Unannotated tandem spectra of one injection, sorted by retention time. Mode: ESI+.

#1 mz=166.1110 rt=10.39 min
mz:124.0881 int:100 | mz:125.0698 int:17 | mz:148.0791 int:9 | mz:83.0615 int:4 | mz:97.0750 int:4 | mz:150.0638 int:4
mz:124.0649 int:3

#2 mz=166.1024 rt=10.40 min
mz:124.0870 int:100 | mz:125.0684 int:13 | mz:148.0901 int:12 | mz:125.0871 int:10 | mz:83.0587 int:7 | mz:129.1160 int:6
mz:126.0903 int:5 | mz:123.0928 int:5 | mz:138.0936 int:4 | mz:85.0359 int:4

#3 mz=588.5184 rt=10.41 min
mz:588.5264 int:100 | mz:586.4254 int:49 | mz:226.9505 int:35 | mz:299.1581 int:27 | mz:294.9333 int:21 | mz:216.9299 int:19
mz:319.2203 int:18 | mz:239.1234 int:17 | mz:128.9558 int:16 | mz:585.7714 int:16 | mz:467.2357 int:15 | mz:585.5834 int:15
mz:404.9944 int:15 | mz:459.9768 int:15 | mz:585.3058 int:15 | mz:324.0059 int:14 | mz:394.2754 int:14 | mz:418.9798 int:14

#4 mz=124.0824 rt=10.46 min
mz:83.0603 int:100 | mz:81.0593 int:32 | mz:116.0454 int:25 | mz:107.0596 int:21 | mz:121.9688 int:20

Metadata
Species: Homo sapiens
Instrument: impact
Method: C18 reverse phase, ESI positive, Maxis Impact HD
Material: feces
Clinical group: healthy
Time: day 12
Extract: ethanol-water (9:1)
Project: Malawi Legume Study
